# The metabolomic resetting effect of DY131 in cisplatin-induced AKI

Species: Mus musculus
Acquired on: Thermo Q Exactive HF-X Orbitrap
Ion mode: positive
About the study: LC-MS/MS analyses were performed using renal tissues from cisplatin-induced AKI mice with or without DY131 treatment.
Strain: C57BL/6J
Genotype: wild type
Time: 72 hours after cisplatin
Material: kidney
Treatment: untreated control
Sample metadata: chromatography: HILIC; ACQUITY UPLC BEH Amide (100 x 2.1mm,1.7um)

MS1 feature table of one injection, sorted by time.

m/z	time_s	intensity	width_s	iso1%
140.1	106	2.5e5	15	-
94.1	107	9.1e4	15	-
385.2	107	5.0e4	5	-
371.2	108	1.9e5	6	-
777.6	109	1.1e5	8	-
154.1	110	1.7e5	6	-
198.1	110	9.5e4	54	-
649.5	110	4.9e4	5	-
242.1	111	7.4e4	9	-
288.3	114	8.0e4	8	-
224.1	115	5.3e4	6	-
87.3	115	3.6e4	7	-
625.5	115	1.6e5	44	51
85.1	115	1.5e5	28	-
116.1	115	9.4e4	9	-
168.1	115	6.3e4	11	-
207.1	117	1.6e5	5	-
628.5	117	1.1e5	39	-
795.6	118	3.5e5	8	-
838.6	118	1.1e5	9	-
131.1	118	1.0e5	5	-
226.2	118	8.2e4	24	-
814.6	119	1.4e5	7	-
187.1	119	7.8e4	10	-
113.1	120	2.1e5	16	-
74.1	121	2.5e5	31	-
120.1	121	1.1e5	26	-
244.2	122	1.3e5	10	-
152.1	123	6.8e4	13	-
624.5	124	6.2e4	20	-
298.1	124	4.5e4	6	-
241.0	125	6.8e4	5	-
232.1	126	2.3e5	19	-
754.5	126	2.0e5	32	-
140.1	127	2.7e5	10	-
158.1	127	7.4e4	11	-
302.3	128	2.6e5	4	-
224.1	129	6.1e4	29	-
745.6	130	2.3e5	53	-
167.1	131	3.5e5	12	-
74.1	131	2.5e5	23	-
743.5	131	1.9e5	34	-
194.1	131	1.4e5	27	-
142.1	131	8.9e4	70	-
160.1	132	5.7e4	11	-
813.6	134	2.1e5	11	-
155.1	134	3.9e4	7	-
599.5	135	1.8e5	42	47
251.1	135	1.7e5	8	-
601.5	135	5.8e4	25	-
623.5	135	1.1e5	42	-
132.1	135	8.9e4	40	-
218.1	135	7.6e4	23	-
227.1	135	5.9e4	24	-
282.1	135	3.6e4	6	-
718.6	136	1.7e5	30	-
168.1	136	3.6e4	6	-
140.1	137	2.4e5	10	-
90.1	137	1.9e5	14	-
265.1	137	4.0e4	7	-
236.1	138	6.0e4	32	-
211.1	139	3.0e5	12	-
100.1	139	1.7e5	45	-
160.1	139	1.3e5	8	-
89.1	139	1.1e5	18	-
702.5	139	7.0e4	15	-
708.5	139	4.9e4	6	-
173.1	139	4.5e4	17	-
186.1	139	4.3e4	10	-
171.1	140	1.8e5	30	-
199.2	140	6.7e4	50	-
368.4	140	6.0e4	4	-
719.6	141	7.8e4	20	-
152.1	141	6.5e4	17	-
366.3	142	7.5e4	5	-
332.3	142	5.1e4	5	-
159.1	142	4.7e4	20	-
228.2	142	3.7e4	11	-
207.1	143	7.3e4	6	-
80.0	143	5.7e4	13	-
83.1	144	3.4e5	14	-
127.1	144	1.2e5	71	-
175.1	144	6.7e4	11	-
822.6	144	4.9e4	8	-
763.6	145	2.1e5	14	-
151.1	145	1.2e5	7	-
260.1	145	7.2e4	15	-
714.5	145	6.9e4	26	-
603.5	145	5.0e4	9	-
140.1	145	2.9e5	6	-
212.1	145	2.5e5	8	-
95.1	145	1.1e5	22	-
81.0	145	8.7e4	19	-
187.1	145	6.2e4	24	-
717.5	146	1.4e5	33	-
235.1	147	2.3e5	9	-
721.6	147	1.4e5	31	-
704.5	147	7.1e4	20	-
692.6	147	6.8e4	22	-
286.1	147	6.3e4	26	-
